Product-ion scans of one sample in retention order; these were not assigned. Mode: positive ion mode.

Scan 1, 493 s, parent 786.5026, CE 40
m/z;int
60.0816;4
71.0736;3
86.0970;25
87.1003;4
104.1071;2
124.9377;19
125.0000;20
136.9316;3
142.9484;4
184.0735;100
185.0770;19
186.0776;7
300.9742;4
461.2034;18
463.2194;21
786.4915;23

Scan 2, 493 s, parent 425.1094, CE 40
m/z;int
55.0548;1
62.9824;3
67.0546;1
81.0703;2
84.0814;1
90.9772;50
95.0856;2
107.0857;1
109.1014;2
145.1018;1
220.9349;28
288.9222;38
289.1754;13
289.9248;1
300.9626;2
319.1938;1
365.1941;1
393.2288;1
425.1086;100

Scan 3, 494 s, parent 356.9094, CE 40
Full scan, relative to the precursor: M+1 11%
m/z;int
55.0553;2
56.9655;3
62.9824;8
64.9781;3
67.0549;3
73.0475;13
81.0703;3
90.9772;100
91.0582;9
93.0546;2
95.0860;4
215.1679;7
215.2087;5
220.9098;2
220.9346;59
270.9769;3
287.0073;6
288.9222;68
289.1746;18
289.9217;2
293.1788;3
300.9608;3
307.1952;6
311.1905;5
319.2246;3
320.2564;22
321.2591;5
325.2038;15
342.9968;2
343.2145;11

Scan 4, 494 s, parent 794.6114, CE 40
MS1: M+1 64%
m/z;int
124.9378;1
198.9748;8
217.9168;6
300.9651;2
484.3266;4
539.3380;1
568.3435;1
635.8372;1
760.4113;1
794.6147;100

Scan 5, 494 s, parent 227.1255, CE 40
m/z;int
90.9770;100
158.9642;19
227.1258;16

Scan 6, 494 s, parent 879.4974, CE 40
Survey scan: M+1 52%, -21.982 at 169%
m/z;int
124.9376;6
142.9480;3
184.0734;4
213.9156;18
268.9800;5
283.0187;3
286.9904;100
300.9469;3
305.0001;4
437.2043;3
461.2043;5
879.4974;41

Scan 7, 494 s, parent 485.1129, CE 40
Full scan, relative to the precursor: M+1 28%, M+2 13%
m/z;int
53.8996;3
53.9021;3
56.9655;2
62.9821;2
90.9772;2
291.3201;2
300.9330;2
300.9688;7
453.3728;5
475.3522;2
485.1139;100

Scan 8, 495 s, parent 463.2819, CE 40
m/z;int
64.9780;6
76.9144;4
81.0705;3
91.0577;4
115.1397;3
144.9871;4
188.0446;11
189.0507;5
213.9385;4
214.0347;9
214.0729;25
214.1081;5
224.2689;4
245.8984;4
267.0250;4
293.3441;4
300.9266;4
300.9487;5
300.9819;4
379.2237;6
401.3920;3
445.2704;16
463.2799;100

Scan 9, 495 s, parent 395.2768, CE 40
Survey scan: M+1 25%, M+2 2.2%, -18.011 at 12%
m/z;int
67.0548;1
69.0703;1
81.0705;2
83.0857;1
93.0700;1
95.0856;1
105.0697;1
107.0854;1
109.1009;1
119.0853;1
121.1008;1
133.1012;1
135.1164;1
145.1009;1
147.1163;1
159.1167;1
161.1328;1
185.1321;1
218.1102;1
218.1359;1
300.9615;1
395.2764;100

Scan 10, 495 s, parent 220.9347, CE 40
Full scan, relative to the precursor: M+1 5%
m/z;int
58.0659;33
90.9771;100
96.0814;2
138.0910;2
148.0754;2
160.0754;2

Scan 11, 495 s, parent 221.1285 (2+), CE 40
m/z;int
58.0659;21
90.9771;76
138.0916;2
160.0758;2
213.4376;6
221.1287;100

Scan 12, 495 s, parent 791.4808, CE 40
m/z;int
67.0549;3
81.0703;2
87.9442;3
124.9372;7
176.9931;5
196.8208;2
198.9745;100
198.9959;3
216.9853;7
300.9345;5
300.9885;5
301.2118;2
325.2123;3
370.9390;2
437.2094;6
461.2030;5
511.2899;2

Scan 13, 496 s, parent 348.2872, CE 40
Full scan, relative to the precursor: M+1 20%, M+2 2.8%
m/z;int
215.3329;2
215.3594;1
300.9598;1
348.2872;100

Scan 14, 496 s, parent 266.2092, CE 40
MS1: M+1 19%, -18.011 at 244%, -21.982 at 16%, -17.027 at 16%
m/z;int
55.0550;3
59.0381;3
76.0469;3
81.0704;4
84.9602;4
222.0284;4
266.2090;100

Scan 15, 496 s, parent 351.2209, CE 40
m/z;int
56.9655;17
67.0549;2
71.9524;4
84.9599;3
90.9771;37
97.9678;3
110.9756;11
128.9860;6
171.0332;2
216.2055;9
216.2312;3
218.8685;2
220.9346;6
282.9053;17
300.9145;5
300.9613;4
319.1936;94
319.2256;26
320.1951;10
322.9155;3
333.2387;12
337.2046;100
338.2076;11
351.2188;6

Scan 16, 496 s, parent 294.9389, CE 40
m/z;int
57.0706;3
67.0550;6
69.0706;4
72.0790;2
81.0705;4
84.9602;7
90.9772;100
93.0707;3
95.0861;3
109.1011;2
158.9642;52
166.0634;2
191.0861;3
206.1097;5
207.0808;4
220.0889;3
221.1323;4
226.9521;22
234.1052;6
235.0756;6
248.0860;2
248.9008;3
249.1271;25
252.0814;11
253.0863;3
262.0986;11
265.0869;5
266.0947;7
277.1220;34
277.2164;8
280.1104;7

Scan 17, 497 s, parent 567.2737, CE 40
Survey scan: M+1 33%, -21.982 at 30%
m/z;int
60.9017;1
63.0283;3
63.0313;1
79.0547;1
90.9771;46
125.0758;1
158.9643;24
226.9515;42
227.9556;2
293.2798;1
294.9388;4
300.9733;5
362.9270;10
437.1937;2
499.3372;2
504.8979;1
549.2643;4
567.2768;100

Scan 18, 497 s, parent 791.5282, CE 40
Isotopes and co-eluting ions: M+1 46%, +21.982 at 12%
m/z;int
81.0704;3
87.9441;3
124.9375;7
176.9931;6
198.9745;100
198.9958;4
216.9855;4
301.2128;3
325.2126;2
437.2025;5
461.2054;5
645.6276;2

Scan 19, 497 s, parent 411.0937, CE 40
m/z;int
55.0550;2
56.9656;6
67.0548;2
71.0734;3
81.0704;4
86.0970;18
93.0701;2
95.0857;3
98.9843;2
107.0858;2
109.1013;2
110.9754;2
125.0003;6
163.0154;6
184.0741;2
198.9687;2
213.9347;12
319.1947;26
321.2103;11
337.2050;19
339.2211;19
343.2219;82
344.2254;2
351.2210;2
411.0939;100

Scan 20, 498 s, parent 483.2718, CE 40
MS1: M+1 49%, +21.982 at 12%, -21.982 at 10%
m/z;int
80.9484;2
81.0704;1
90.9771;3
181.0472;5
215.2344;6
215.2610;6
252.7607;1
278.8944;2
288.9231;2
300.9720;3
325.2138;2
423.2126;2
451.1847;2
451.3174;7
483.2720;100

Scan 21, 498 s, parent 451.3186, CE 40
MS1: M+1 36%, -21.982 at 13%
m/z;int
55.0552;3
61.0868;2
64.9780;5
86.0969;4
102.0948;2
300.9442;10
300.9882;7
315.1905;5
365.2038;11
451.3192;100

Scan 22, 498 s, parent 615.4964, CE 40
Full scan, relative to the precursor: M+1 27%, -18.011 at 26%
m/z;int
65.9834;3
91.0543;2
282.2779;3
300.9393;5
300.9809;12
343.2207;8
361.3696;3
417.2288;3
615.4957;100

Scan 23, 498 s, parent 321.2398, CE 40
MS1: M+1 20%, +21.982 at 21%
m/z;int
162.8954;1
300.9388;1
300.9798;3
303.2302;5
321.2389;100

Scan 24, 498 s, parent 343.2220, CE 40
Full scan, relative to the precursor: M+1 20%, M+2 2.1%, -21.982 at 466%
m/z;int
62.9822;1
300.9456;1
300.9888;1
325.2130;1
343.2214;100

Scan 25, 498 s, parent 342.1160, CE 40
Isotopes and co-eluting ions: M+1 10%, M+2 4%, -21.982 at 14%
m/z;int
56.9654;1
62.9825;2
84.9601;1
90.9769;1
181.0496;1
215.0644;6
269.0660;1
282.1737;1
283.2638;1
300.9788;1
310.1693;2
311.1941;1
325.2114;2
342.1158;100

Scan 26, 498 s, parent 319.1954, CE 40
m/z;int
56.9656;100
110.9755;52
128.9862;47
215.7478;47
215.7838;41
260.1128;39

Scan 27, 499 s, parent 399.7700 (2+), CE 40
m/z;int
56.9655;18
57.0706;5
71.0737;9
71.9525;4
86.0970;55
87.1001;4
95.0859;5
110.9753;4
125.0001;18
163.0156;20
180.9576;3
184.0737;9
215.9288;3
215.9551;10
271.6495;4
295.1935;4
300.9644;4
313.2052;15
319.1945;13
320.1972;10
321.2101;61
322.2148;10
331.2159;5
337.2053;10
338.2077;8
339.2207;100
340.2239;17
353.1976;4
353.2417;7
357.2307;4
367.2610;21
368.2632;5
419.2545;4
478.3290;86
479.3327;29
504.3440;6

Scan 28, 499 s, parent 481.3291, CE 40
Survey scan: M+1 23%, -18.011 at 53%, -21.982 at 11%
m/z;int
86.0972;3
90.9773;5
109.9851;2
125.0003;3
141.0476;2
166.9482;2
184.0736;10
185.0784;4
282.9062;2
300.9694;15
314.6953;2
343.2238;5
345.2285;12
350.8140;3
449.3412;38
450.3445;2
481.3333;100

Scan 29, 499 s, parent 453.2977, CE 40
m/z;int
57.0703;3
64.9783;7
98.9011;2
113.9577;3
120.1289;3
136.9311;4
146.9823;3
154.9415;5
192.1510;3
210.9690;4
300.9481;5
317.2093;17
317.2437;3
318.2112;3
421.1588;3
439.1681;11
448.9726;3
453.2981;100

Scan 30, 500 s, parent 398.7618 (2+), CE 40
m/z;int
56.9656;16
57.0707;6
64.9780;17
71.0737;7
71.9527;5
81.0704;5
86.0970;47
95.0860;5
109.1016;4
125.0002;15
149.0235;13
163.0156;19
181.0262;4
184.0735;7
194.9367;10
215.6941;12
215.7194;4
262.9227;15
313.2061;12
319.1947;65
320.1986;11
321.2097;29
331.2192;7
335.1890;4
337.2052;57
338.2080;8
339.2209;48
341.2081;3
351.2193;7
353.1978;7
353.2409;3
367.2611;26
419.2561;6
478.3292;100
479.3329;14
504.3455;3

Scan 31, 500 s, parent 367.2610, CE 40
m/z;int
56.9656;15
71.9524;2
110.9756;2
213.0805;3
217.9313;3
221.0858;2
239.0954;9
241.1106;6
253.1109;10
269.1070;6
271.1226;3
305.1795;4
309.2782;2
317.1785;2
321.2276;5
323.1898;5
335.1898;65
336.1930;8
339.2385;4
353.1999;100
354.2028;10
367.2610;44

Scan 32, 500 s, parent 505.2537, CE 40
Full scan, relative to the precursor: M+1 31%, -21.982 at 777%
m/z;int
62.9825;35
69.0704;1
82.9389;1
86.0968;6
90.9768;4
91.0585;1
109.1009;1
124.9995;2
163.0148;1
203.0291;18
215.9343;7
215.9608;6
232.9422;1
299.0613;1
300.9549;2
347.1953;3
418.9953;2
445.1954;8
446.1979;1
463.2068;3
505.2529;100

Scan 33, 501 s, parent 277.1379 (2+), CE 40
m/z;int
55.0548;4
56.9654;4
67.0549;9
69.0706;5
79.0550;6
81.0704;9
84.9599;3
93.0702;9
95.0862;8
97.0283;4
98.9753;5
107.0860;6
112.9906;4
114.0911;4
119.0857;9
120.0892;7
121.1010;4
131.0016;24
133.1006;4
135.1163;5
147.0309;29
147.5321;4
149.0123;19
156.0362;24
158.9968;6
160.1203;5
163.0431;5
191.0232;4
214.1287;10
214.1553;7
235.1689;3
260.2092;7
277.1378;100
293.0550;5
300.9794;4
317.1787;3

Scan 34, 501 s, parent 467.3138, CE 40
m/z;int
51.9218;4
51.9245;3
51.9261;4
51.9283;3
64.9781;13
86.0970;3
90.9770;4
130.9332;2
184.0737;10
194.9361;9
214.0464;40
214.0672;3
262.9225;17
300.9789;8
327.3087;2
330.9097;6
331.2219;5
335.1083;2
341.2065;4
393.1628;3
421.1567;12
435.2867;16
435.3472;4
439.1682;40
440.1724;4
453.3590;4
467.3125;100

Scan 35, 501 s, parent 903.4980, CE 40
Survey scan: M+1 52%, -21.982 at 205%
m/z;int
105.9027;2
124.9379;5
142.9488;3
268.9795;4
286.9907;100
300.9394;5
300.9808;8
305.0006;3
342.7783;2
461.2047;8
546.9517;3
710.3505;4
786.3488;2
903.4946;40

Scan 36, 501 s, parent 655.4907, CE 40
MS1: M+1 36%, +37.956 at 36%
m/z;int
73.9756;3
101.0500;4
104.0192;4
169.0944;4
174.1579;4
296.9099;4
300.9427;20
300.9860;16
655.4971;100

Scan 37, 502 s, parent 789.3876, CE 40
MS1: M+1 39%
m/z;int
58.0123;3
86.0966;4
184.0734;8
185.0425;6
185.0769;4
203.0527;7
207.9499;4
300.9523;11
365.1053;89
447.2701;5
465.2802;9
528.9421;4
627.3359;42
628.3395;4
789.3843;100

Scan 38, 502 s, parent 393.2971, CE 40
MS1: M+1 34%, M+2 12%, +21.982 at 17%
m/z;int
64.9780;3
95.0862;1
196.1022;1
215.0432;4
215.0696;7
268.2645;1
281.1724;1
300.9482;2
324.8950;3
329.2094;1
361.2344;1
377.7617;4
393.3007;100

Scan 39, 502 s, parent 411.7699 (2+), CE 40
m/z;int
67.0546;3
69.0701;3
71.0736;6
71.9522;2
81.0703;5
86.0970;33
90.9766;3
95.0861;4
109.1009;3
125.0000;12
163.0155;12
180.9579;3
181.0266;3
184.0734;5
198.9677;4
217.1872;6
319.1945;52
320.1987;10
321.2101;24
322.2144;5
337.2050;35
338.2088;7
339.2208;40
340.2245;6
343.2219;100
344.2253;24
351.2216;3
353.2350;4
411.7699;3
502.3286;31
503.3321;9
504.3445;33
505.3472;9

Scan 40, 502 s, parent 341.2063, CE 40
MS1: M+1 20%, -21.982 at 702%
m/z;int
90.9772;2
219.7442;1
323.1905;1
341.2064;100

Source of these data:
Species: Triticum aestivum
Acquired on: Thermo Q Exactive HF-X Orbitrap
Sample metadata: extract: 80% methanol; method: positive polarity, C18; strain: Zhoumai 22; material: grain; cultivar: ZM22; sample source: wheat grains
Dataset: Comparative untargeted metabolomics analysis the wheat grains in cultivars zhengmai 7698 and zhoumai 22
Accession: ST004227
